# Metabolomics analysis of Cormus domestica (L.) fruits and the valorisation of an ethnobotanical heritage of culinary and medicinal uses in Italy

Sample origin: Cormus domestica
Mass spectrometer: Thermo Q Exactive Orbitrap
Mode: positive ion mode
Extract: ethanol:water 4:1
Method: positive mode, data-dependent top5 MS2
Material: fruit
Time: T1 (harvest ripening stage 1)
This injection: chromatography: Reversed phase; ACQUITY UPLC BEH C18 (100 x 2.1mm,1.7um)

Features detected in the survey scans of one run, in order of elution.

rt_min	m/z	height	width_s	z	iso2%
10.48	348.2381	4.4e6	3	-	-
10.48	311.3056	3.6e6	3	-	-
10.48	390.1789	3.0e6	2	-	-
10.48	339.3370	2.6e6	3	-	-
10.48	380.1875	2.4e6	2	-	-
10.48	75.5602	1.8e6	2	-	-
10.48	170.1537	1.7e6	2	-	-
10.48	198.1851	1.7e6	2	-	-
10.48	156.1381	1.6e6	2	-	-
10.48	184.1694	1.5e6	2	-	-
10.48	83.0854	6.5e5	4	-	-
10.48	580.3965	6.1e5	3	-	-
10.49	559.1310	1.6e6	4	-	-
10.49	535.3604	8.9e5	3	-	-
10.49	107.0701	8.4e5	4	-	-
10.49	91.4610	6.2e5	4	-	-
10.51	438.3787	4.0e6	5	1	-
10.51	482.4048	4.0e6	6	1	-
10.51	394.3524	3.8e6	5	1	-
10.51	570.4571	2.5e6	6	1	-
10.51	277.2136	2.1e6	4	-	-
10.51	614.4835	1.9e6	6	1	-
10.51	350.3261	1.8e6	4	-	-
10.51	151.0963	1.5e6	4	-	-
10.51	707.4910	1.2e6	5	1	-
10.51	195.1225	1.1e6	6	-	-
10.51	387.2529	8.8e5	5	2	-
10.51	702.5357	6.9e5	5	-	-
10.51	333.3000	6.9e5	5	-	-
10.51	422.3838	6.7e5	5	-	-
10.51	421.3287	5.8e5	8	-	-
10.51	457.3133	5.5e5	4	-	-
10.51	413.2871	5.3e5	5	-	-
10.52	531.3862	6.9e6	6	1	-
10.52	575.4122	4.8e6	6	1	-
10.52	526.4309	3.6e6	6	1	-
10.52	105.1102	3.5e6	3	-	-
10.52	619.4385	3.4e6	5	1	-
10.52	433.3650	3.3e6	4	-	-
10.52	663.4648	1.9e6	5	1	-
10.52	326.2455	1.2e6	9	-	-
10.52	658.5095	1.1e6	6	1	-
10.52	421.3520	9.0e5	4	-	-
10.52	369.2607	8.6e5	4	-	-
10.52	407.2757	7.2e5	5	-	-
10.52	465.3780	6.4e5	6	-	-
10.53	461.3598	1.5e6	8	-	-
10.53	353.2296	1.2e6	2	-	-
10.53	409.2665	9.7e5	7	-	-
10.53	751.5174	6.8e5	5	-	-
10.53	603.3339	6.6e5	5	-	-
10.55	297.2787	2.4e6	3	-	-
10.55	353.2660	1.8e6	3	-	-
10.55	325.2350	1.0e6	5	-	-
10.55	373.3072	6.6e5	3	-	-
10.56	481.3130	1.3e6	5	-	-
10.56	401.2895	5.7e5	5	-	-
10.59	323.2555	2.1e6	3	-	-
10.59	353.3411	2.0e6	3	-	-
10.59	439.2363	1.2e6	4	-	-
10.59	445.2532	1.0e6	6	-	-
10.59	499.1277	6.8e5	4	-	-
10.59	319.2606	5.3e5	8	-	-
10.60	522.3550	6.0e6	3	1	-
10.60	544.3369	4.6e6	3	-	-
10.60	441.2820	3.0e6	5	1	-
10.60	351.2502	2.4e6	4	-	-
10.60	372.3105	2.4e6	2	-	-
10.60	393.2398	1.8e6	3	-	-
10.61	368.4248	4.8e6	3	-	-
10.61	162.9915	8.4e5	6	-	-
10.61	352.2621	7.3e5	5	-	-
10.63	311.2555	6.6e6	3	-	-
10.63	306.2789	3.1e6	4	1	-
10.63	417.2972	1.4e6	6	-	-
10.63	339.2504	1.2e6	6	-	-
10.63	769.5068	8.7e5	4	-	-
10.63	371.1622	5.9e5	7	-	-
10.64	549.3758	3.8e6	5	1	-
10.64	593.4019	3.7e6	4	1	-
10.64	505.3496	3.5e6	5	1	-
10.64	461.3234	2.8e6	5	-	-
10.64	637.4280	2.7e6	4	1	-
10.64	681.4545	1.9e6	4	1	-
10.64	282.2214	1.6e6	4	-	-
10.64	725.4804	1.4e6	3	-	-
10.64	632.4730	1.2e6	3	1	-
10.64	676.4993	1.1e6	3	-	-
10.64	588.4467	1.1e6	4	-	-
10.64	237.1457	6.3e5	41	-	-
10.64	720.5253	6.3e5	4	-	-
10.64	427.3032	5.8e5	9	-	-
10.65	340.2158	5.9e6	2	-	-
10.65	294.2192	2.9e6	3	1	-
10.65	501.3310	2.6e6	5	1	-
10.65	149.0231	1.7e6	45	-	-
10.65	246.8977	6.1e5	43	-	-
10.67	191.1792	5.7e6	5	1	-
10.67	405.3336	4.8e6	3	1	-
10.67	449.3597	2.9e6	6	1	-
10.67	411.3617	2.3e6	4	1	-
10.67	467.2974	1.9e6	5	1	-
10.67	295.2629	1.2e6	4	-	-
10.67	643.5265	1.2e6	17	1	-
10.67	537.3758	1.0e6	3	-	-
10.67	316.2609	1.0e6	3	-	-
10.67	569.3182	1.0e6	5	1	-
10.67	203.1791	8.4e5	4	-	-
10.67	541.3189	7.9e5	4	-	-
10.67	383.3516	7.1e5	4	-	-
10.67	363.2864	6.2e5	6	-	-
10.67	573.3455	5.6e5	4	-	-
10.68	162.9914	8.0e5	6	-	-
10.68	393.3513	6.8e5	5	-	-
10.68	177.1636	6.6e5	6	-	-
10.68	395.2764	5.6e5	6	-	-
10.68	149.0058	5.5e5	41	-	-
10.69	325.2712	5.5e6	6	1	-
10.69	445.3647	2.9e6	4	-	-
10.69	313.2733	2.9e6	6	-	-
10.69	540.4464	2.0e6	5	1	-
10.69	104.1068	1.9e6	4	-	-
10.69	408.3682	1.8e6	5	-	-
10.69	633.4538	1.6e6	6	1	-
10.69	677.4794	1.1e6	5	-	-
10.69	349.2710	8.5e5	6	-	-
10.69	628.4983	8.3e5	5	-	-
10.69	151.0963	7.9e5	6	-	-
10.69	489.3914	6.0e5	6	-	-
10.71	501.3757	5.8e6	5	1	-
10.71	290.2451	5.0e6	4	-	-
10.71	545.4015	4.1e6	5	1	-
10.71	589.4273	2.8e6	6	1	-
10.71	496.4202	1.9e6	5	-	-
10.71	452.3940	1.8e6	5	-	-
10.71	584.4727	1.4e6	5	-	-
10.71	364.3421	1.3e6	5	-	-
10.72	350.2532	3.8e6	3	-	-
10.72	382.2033	3.8e6	3	1	58
10.72	484.3243	2.2e6	3	-	-
10.72	272.9440	1.1e6	6	-	-
10.72	519.4009	6.8e5	8	-	-
10.72	441.2972	6.0e5	11	-	-
10.73	313.3205	6.2e6	3	1	-
10.73	247.2420	5.4e6	3	-	-
10.73	76.0640	4.6e6	3	-	-
10.73	434.2185	3.7e6	3	-	-
10.73	440.2356	3.5e6	3	-	-
10.73	382.2795	3.3e6	3	-	-
10.73	356.2794	3.0e6	3	-	-
10.73	394.1927	2.9e6	3	-	-
10.73	393.1975	2.8e6	3	-	-
10.73	502.2063	1.8e6	3	-	-
10.73	381.2071	1.6e6	3	-	-
10.73	391.3414	8.8e5	5	-	-
10.73	231.0472	7.5e5	13	-	-
10.73	721.5068	6.6e5	5	-	-
10.73	111.0803	6.5e5	4	-	-
10.73	163.1479	6.1e5	5	-	-
10.73	116.9898	5.9e5	23	-	-
10.73	239.1488	5.7e5	4	-	-
10.74	341.3529	3.8e6	4	1	-
10.74	447.3440	1.3e6	5	-	-
10.74	324.2166	5.7e5	22	-	-
10.76	357.2995	3.0e6	2	1	-
10.76	415.2363	2.9e6	5	-	-
10.76	339.2890	2.8e6	2	-	-
10.76	421.2534	2.6e6	5	-	-
10.76	634.5375	1.8e6	5	-	-
10.76	574.5359	8.9e5	4	-	-
10.78	347.2557	1.8e6	6	-	-
10.78	293.2473	6.2e5	3	-	-
10.80	249.1847	5.4e6	3	1	-
10.80	361.2347	4.5e6	4	1	-
10.80	393.1984	3.8e6	3	-	-
10.80	384.3106	1.3e6	3	-	-
10.80	461.1858	1.2e6	2	-	-
10.80	265.1796	1.1e6	4	-	-
10.80	281.2459	7.6e5	3	-	-
10.80	159.1166	6.1e5	6	-	-
10.81	483.3805	2.8e6	3	-	-
10.81	466.5343	2.0e6	3	-	-
10.82	308.2946	6.5e6	3	-	-
10.82	325.2711	3.8e6	3	-	-
10.82	374.3262	3.2e6	5	-	-
10.82	441.2521	3.0e6	3	1	-
10.82	447.2690	2.9e6	3	-	-
10.82	395.2555	2.6e6	3	-	-
10.84	408.3081	5.5e6	2	1	-
10.84	228.1956	3.1e6	2	-	-
10.84	509.3598	1.6e6	5	-	-
10.84	141.9584	1.2e6	5	-	-
10.84	473.3962	6.9e5	10	-	-
10.84	377.3022	5.8e5	5	-	-
10.85	250.1776	2.5e6	2	-	-
10.85	573.1465	1.1e6	3	-	-
10.86	475.4120	1.3e6	4	1	-
10.86	503.4066	8.6e5	8	-	-
10.88	406.3286	1.6e6	4	-	-
10.88	377.2115	1.4e6	6	-	-
